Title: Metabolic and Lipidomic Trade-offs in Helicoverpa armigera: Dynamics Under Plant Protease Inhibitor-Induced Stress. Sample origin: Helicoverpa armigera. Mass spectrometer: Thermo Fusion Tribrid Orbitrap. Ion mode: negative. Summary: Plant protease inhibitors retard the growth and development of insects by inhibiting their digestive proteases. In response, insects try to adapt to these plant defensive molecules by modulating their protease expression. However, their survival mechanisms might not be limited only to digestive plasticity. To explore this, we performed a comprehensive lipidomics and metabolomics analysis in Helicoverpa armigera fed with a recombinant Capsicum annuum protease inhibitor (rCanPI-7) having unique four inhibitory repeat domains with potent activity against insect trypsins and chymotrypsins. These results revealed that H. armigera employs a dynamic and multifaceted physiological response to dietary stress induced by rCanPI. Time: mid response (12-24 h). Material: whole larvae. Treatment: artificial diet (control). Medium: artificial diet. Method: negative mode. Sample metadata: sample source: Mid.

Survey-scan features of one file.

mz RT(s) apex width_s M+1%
605.8884 497 1.6e4 27 -
609.3926 497 1.4e4 11 -
526.8565 497 1.3e4 61 -
1067.3751 497 9.3e3 16 -
881.4741 497 9.1e3 9 -
795.4262 499 3.4e4 27 52
619.4221 499 3.2e4 11 43
580.8658 499 3.2e4 98 -
653.3916 499 2.1e4 18 43
860.8480 499 2.1e4 27 -
745.4995 499 2.1e4 16 -
1033.6266 499 1.8e4 11 80
657.8893 499 1.6e4 102 50
572.8526 499 1.6e4 98 -
813.4868 499 1.6e4 14 44
987.6205 499 1.4e4 11 63
1150.4539 499 1.0e4 75 -
785.3974 499 9.3e3 14 -
512.8786 501 3.4e4 111 -
432.8654 501 2.0e4 106 -
736.4930 501 1.6e4 25 -
638.8249 501 1.2e4 39 -
928.8354 501 1.2e4 16 -
849.4959 501 1.1e4 9 -
784.8293 501 1.1e4 21 -
854.8309 501 1.1e4 32 -
730.8174 501 1.1e4 27 -
724.8733 502 7.3e4 100 -
792.8607 502 3.9e4 29 15
782.8319 502 2.9e4 25 -
500.8530 502 2.2e4 97 -
850.8191 502 1.8e4 23 -
781.5090 502 1.6e4 21 58
570.8371 502 1.6e4 25 -
607.4702 502 1.3e4 18 -
640.8400 502 1.3e4 32 -
420.2505 502 1.3e4 36 -
772.8027 502 1.2e4 21 -
673.8762 502 1.1e4 20 -
706.8122 502 1.1e4 32 -
444.8912 504 3.8e4 107 -
568.8407 504 2.6e4 55 -
469.9132 504 2.3e4 98 -
672.8599 504 2.2e4 57 -
648.8533 504 2.1e4 30 -
636.8281 504 2.0e4 29 -
364.8779 504 1.4e4 104 -
911.5694 504 1.4e4 11 -
498.9152 504 1.1e4 104 -
395.2781 504 1.0e4 18 -
298.8875 504 9.5e3 93 -
559.3433 504 9.1e3 12 -
945.4884 506 8.3e4 77 -
238.9318 506 4.8e4 63 -
1013.4757 506 4.7e4 71 47
536.8847 506 4.2e4 63 -
453.9266 506 3.8e4 98 37
660.4546 506 3.6e4 29 -
308.9163 506 3.3e4 102 -
434.8625 506 1.6e4 57 -
575.4587 506 1.5e4 36 -
663.4228 506 1.1e4 32 -
458.8888 506 9.8e3 61 -
306.9193 508 8.6e4 106 -
428.1874 508 2.7e4 21 -
328.2939 508 2.4e4 23 -
751.4467 508 2.2e4 7 -
595.4348 508 2.0e4 36 36
599.3627 508 1.8e4 13 -
643.4804 508 1.3e4 14 -
390.8921 508 1.1e4 45 -
627.4403 510 8.7e4 9 41
589.4482 510 8.3e4 59 39
387.1146 510 6.2e4 113 19
399.1847 510 6.0e4 13 18
609.4743 510 5.8e4 30 41
721.5269 510 5.5e4 20 41
666.4541 510 4.4e4 9 65
654.4592 510 3.1e4 7 -
361.1634 510 3.0e4 14 -
461.1446 510 3.0e4 7 -
473.2830 510 2.7e4 21 -
683.4665 510 2.5e4 11 47
381.1954 510 2.3e4 11 -
236.1055 510 2.2e4 18 -
630.4592 510 2.1e4 7 -
486.8185 510 2.0e4 36 -
459.1434 510 1.8e4 7 -
455.1460 510 1.7e4 7 -
505.3329 510 1.5e4 11 -
710.4853 510 1.5e4 13 -
409.1929 510 1.4e4 14 -
670.4992 510 1.0e4 39 -
659.5263 510 9.3e3 45 -
747.5160 511 4.9e4 16 45
807.5251 511 4.7e4 13 54
645.4857 511 3.8e4 18 44
583.4587 511 2.9e4 21 43
1081.4630 511 2.9e4 66 57
341.1091 511 2.6e4 16 -
629.4568 511 2.6e4 11 -
743.5114 511 2.5e4 9 45
603.4402 511 2.4e4 18 -
470.1980 511 2.2e4 11 -
465.3413 511 2.1e4 16 40
329.2699 511 1.9e4 14 -
1149.4503 511 1.8e4 62 -
746.5004 511 1.8e4 23 -
875.5110 511 1.8e4 13 -
458.1453 511 1.7e4 9 -
553.4479 511 1.6e4 20 -
789.5199 511 1.6e4 22 -
943.5001 511 1.6e4 13 46
579.4635 511 1.4e4 65 -
790.5234 511 1.4e4 22 -
951.4784 511 1.3e4 14 -
460.1458 511 1.1e4 7 -
329.1527 511 1.1e4 9 -
723.5539 511 9.7e3 14 -
468.8970 513 4.6e4 57 -
815.5032 513 3.0e4 14 43
265.1481 513 2.8e4 14 -
564.4043 513 2.4e4 11 -
631.4703 513 2.2e4 13 63
883.4905 513 2.0e4 11 45
834.5513 513 1.7e4 14 -
443.8976 513 1.1e4 79 -
926.5249 515 2.3e4 52 -
447.3484 515 1.6e4 9 -
947.4955 515 1.5e4 71 -
829.4887 515 1.1e4 22 -
1019.4654 515 1.0e4 22 -
443.2277 515 9.8e3 7 -
1000.6164 517 5.0e4 9 67
774.5341 517 5.0e4 32 -
879.5042 517 4.6e4 20 49
1097.5809 517 4.2e4 13 65
909.5064 517 3.7e4 27 46
1055.6146 517 3.0e4 11 71
983.5873 517 2.5e4 13 48
309.2802 517 1.9e4 14 -
409.2055 517 1.8e4 9 -
864.5983 517 1.5e4 20 -
1045.4806 517 1.4e4 29 64
671.5014 517 1.4e4 18 60
427.2156 517 1.1e4 18 -
1015.4842 517 1.1e4 52 -
1075.5831 519 6.9e4 16 86
841.5186 519 5.0e4 30 51
860.5671 519 4.6e4 18 49
977.4932 519 2.5e4 32 59
506.2436 519 2.2e4 14 -
1039.6296 519 2.1e4 9 75
1043.5125 519 2.0e4 13 69
1019.5649 519 1.9e4 9 61
961.5473 519 1.7e4 9 -
657.4853 519 1.6e4 16 -
359.1536 519 1.3e4 11 -
835.5550 519 9.7e3 11 -
730.5044 520 2.6e4 20 38
769.4609 520 2.5e4 13 35
837.4484 520 1.8e4 16 -
831.4892 520 1.4e4 25 46
588.1709 520 1.2e4 14 -
818.5568 522 3.8e4 23 64
701.4734 522 3.5e4 16 46
566.4515 522 2.1e4 81 -
1059.4666 522 1.3e4 13 -
603.4524 522 1.1e4 14 -
557.2411 522 1.1e4 14 -
533.2799 522 9.9e3 11 -
975.3883 522 9.6e3 34 -
607.4222 524 4.3e4 14 36
912.5592 524 1.8e4 22 -
240.9288 524 1.5e4 88 -
991.4784 524 1.5e4 11 -
980.5460 524 1.3e4 20 -
691.5040 526 3.3e4 16 51
763.5000 526 3.0e4 27 46
727.4890 526 2.9e4 16 -
816.5406 526 2.4e4 20 55
439.3223 526 1.7e4 14 -
597.3932 526 1.6e4 16 -
1048.5341 526 9.5e3 11 -
931.4513 526 9.2e3 11 -
756.5199 528 6.5e4 20 -
809.4888 528 5.7e4 16 63
777.4181 528 2.9e4 18 37
910.5439 528 2.6e4 20 56
728.4896 528 2.5e4 25 39
795.4766 528 1.8e4 20 58
978.5316 528 1.7e4 20 58
804.4833 528 1.4e4 20 -
863.4639 528 1.1e4 22 -
758.5260 528 9.6e3 11 -
565.4481 529 5.6e4 68 -
623.3244 529 4.8e4 14 28
693.4955 529 4.6e4 16 42
691.3119 529 1.7e4 13 -
807.4735 529 1.5e4 9 49
587.4325 529 1.3e4 39 -
781.2811 529 1.2e4 13 -
1046.5186 529 1.0e4 18 -
613.3882 531 4.2e4 16 35
751.4887 531 3.1e4 13 51
860.8483 531 2.3e4 16 -
691.4048 531 2.3e4 13 44
819.4764 531 2.1e4 13 -
713.2937 531 1.5e4 11 -
537.3592 531 1.4e4 11 -
479.3569 531 1.3e4 25 -
345.1045 531 1.1e4 129 -
609.3933 531 9.8e3 13 -
710.4854 531 9.4e3 11 -
773.5313 533 9.0e4 30 -
539.3418 533 7.2e4 18 32
739.5124 533 5.2e4 22 30
619.4225 533 2.7e4 16 40
775.5362 533 1.7e4 32 -
1113.4687 533 1.4e4 23 -
579.8729 533 1.2e4 54 -
786.8441 533 1.0e4 47 -
707.3994 535 8.9e4 16 37
782.4768 535 4.0e4 13 57
753.3895 535 1.6e4 14 41
775.3864 535 1.4e4 14 -
899.4768 535 1.1e4 22 -
780.4831 537 2.7e4 23 52
957.4666 538 9.1e4 16 54
1025.4541 538 7.1e4 18 55
721.4937 538 5.3e4 13 45
743.4758 538 5.1e4 14 46
811.4633 538 3.9e4 14 52
879.4507 538 3.4e4 14 -
656.4024 538 3.1e4 20 41
947.4380 538 3.0e4 16 49
569.4798 538 2.9e4 30 54
581.3525 538 1.9e4 27 -
555.3640 538 1.4e4 11 -
806.4956 538 1.3e4 27 -
495.4059 540 5.5e4 16 30
1093.4414 540 5.0e4 16 57
767.4877 540 4.2e4 18 51
1015.4256 540 2.1e4 16 60
776.5459 540 1.9e4 14 42
575.4590 540 1.7e4 11 -
1083.4128 540 1.7e4 14 51
963.5844 540 1.4e4 11 -
1151.4009 540 1.1e4 14 61
881.4482 540 1.0e4 11 -
1019.4364 540 1.0e4 14 -
341.3062 542 3.9e4 22 -
1161.4293 542 3.8e4 16 66
505.3328 542 3.1e4 14 45
733.5145 542 1.7e4 13 50
770.4956 542 1.6e4 13 49
642.4441 542 1.4e4 27 -
758.4776 544 3.1e4 13 44
796.5145 544 2.3e4 16 51
682.5470 544 2.1e4 29 -
1001.4040 544 1.6e4 25 40
1069.3915 544 1.5e4 22 52
709.4281 544 1.4e4 38 -
758.5347 544 1.0e4 22 -
855.4010 544 9.2e3 16 -
635.4513 545 7.1e4 43 39
797.4420 545 4.4e4 25 42
846.5298 545 4.2e4 14 61
703.4388 545 4.1e4 41 40
839.4136 545 1.6e4 45 -
489.4166 545 1.0e4 13 -
1137.3785 545 9.7e3 30 -
787.4135 545 9.6e3 20 -
729.4545 547 6.9e4 36 43
609.4856 547 3.5e4 22 35
771.4264 547 2.3e4 43 53
641.4406 547 2.3e4 30 -
864.5983 547 1.5e4 11 -
517.3903 547 1.3e4 20 -
778.5038 547 1.2e4 14 -
355.3219 547 1.2e4 9 -
545.4215 547 9.3e3 34 -
923.3885 547 9.1e3 13 -
627.4040 549 8.7e4 14 39
714.8445 549 4.5e4 38 -
654.4232 549 2.8e4 13 44
933.4167 549 2.8e4 22 40
535.4375 549 2.0e4 32 35
651.4368 549 1.6e4 27 -
589.4104 549 1.6e4 18 -
591.4257 549 1.4e4 27 -
907.4013 549 1.1e4 43 -
769.5041 549 1.1e4 7 -
631.4523 549 1.0e4 13 -
753.4643 549 9.5e3 20 -
595.4852 551 8.5e4 25 13
646.8570 551 6.4e4 100 -
432.3611 551 3.6e4 11 28
865.4292 551 3.5e4 25 43
705.4201 551 3.2e4 13 38
629.4556 551 3.0e4 23 -
938.4399 551 2.6e4 13 -
706.8124 551 1.1e4 41 -
635.5013 553 8.9e4 23 42
617.4210 553 7.0e4 13 30
723.5425 553 5.7e4 14 38
802.4649 553 4.6e4 14 49
547.4375 553 3.8e4 68 39
589.2977 553 3.8e4 20 33
870.4522 553 3.5e4 11 38
607.3924 553 3.4e4 14 37
689.4253 553 1.7e4 11 -
731.3986 553 1.7e4 14 -
1006.4271 553 1.4e4 13 -
716.8410 553 1.4e4 38 -
640.8401 553 1.3e4 52 -
719.4259 553 1.3e4 34 -
771.4759 553 1.3e4 9 -
866.4822 553 1.2e4 18 -
715.4891 553 1.1e4 11 -
386.9399 553 1.1e4 90 -
725.8767 553 9.7e3 88 -
791.5330 553 9.4e3 30 -
647.5012 554 6.9e4 16 44
550.4476 554 5.3e4 11 30
792.8609 554 3.6e4 65 -
797.4920 554 3.4e4 20 -
540.4194 554 2.4e4 11 -
587.4686 554 1.8e4 32 -
664.4257 554 1.5e4 11 -
379.2689 554 1.4e4 149 -
561.4528 554 1.4e4 39 -
703.4891 554 1.3e4 23 -
1069.4418 554 1.2e4 9 -
590.9030 554 1.2e4 34 -
662.8305 554 9.2e3 23 -
890.5172 556 5.1e4 14 59
757.5229 556 4.8e4 22 -
681.5439 556 4.1e4 27 -
958.5044 556 3.3e4 14 47
850.8194 556 1.7e4 27 -
717.4718 556 1.6e4 14 -
1094.4784 556 1.4e4 14 59
928.8357 556 1.2e4 22 -
747.5011 556 1.1e4 13 -
567.4384 556 1.1e4 9 -
409.3115 558 6.2e4 30 29
569.3525 558 5.8e4 16 32
555.4422 558 3.0e4 30 42
1026.4917 558 2.3e4 16 51
522.9147 558 1.1e4 36 -
611.4903 558 1.1e4 51 -
1001.4539 558 9.6e3 11 -
881.5195 560 7.5e4 20 53
899.4912 560 5.9e4 16 52
741.5531 560 4.8e4 14 43
967.4789 560 3.1e4 14 43
1035.4664 560 2.2e4 11 42
617.4671 560 2.1e4 14 -
459.3274 560 1.6e4 13 -
915.4271 560 1.5e4 14 -
802.5613 560 1.4e4 131 -
517.2666 560 1.4e4 11 -
753.4176 560 1.3e4 14 -
523.0896 560 1.2e4 93 -
1162.4667 560 1.1e4 11 -
847.5899 560 9.7e3 16 -
661.4828 562 5.1e4 16 42
818.5566 562 3.5e4 23 -
785.4887 562 2.5e4 13 51
883.4528 562 2.1e4 13 59
1103.4535 562 1.6e4 13 -
775.5477 562 1.4e4 42 -
291.1969 562 1.1e4 34 -
983.4658 562 1.1e4 13 -
709.5652 562 1.1e4 43 -
493.3724 562 9.4e3 23 -
629.4676 563 8.8e4 14 35
925.5051 563 8.0e4 20 48
993.4946 563 5.1e4 20 52
1129.4692 563 2.6e4 22 62
828.5778 563 1.4e4 76 52
697.4547 563 1.3e4 13 -
435.3614 563 1.2e4 20 -
799.5583 563 9.6e3 9 -
811.5045 565 7.3e4 22 55
714.5128 565 5.2e4 30 41
707.4666 565 4.9e4 14 38
669.4957 565 4.0e4 14 52
1061.4819 565 3.7e4 22 51
826.5615 565 2.7e4 108 -
765.5148 565 2.6e4 23 49
912.5594 565 2.4e4 18 68
411.3847 565 1.7e4 14 -
647.4785 565 1.7e4 14 -
980.5471 565 1.7e4 18 64
563.4327 565 1.5e4 39 -
659.4669 565 1.5e4 13 -
1197.4569 565 1.5e4 18 -
722.4777 565 1.1e4 18 -
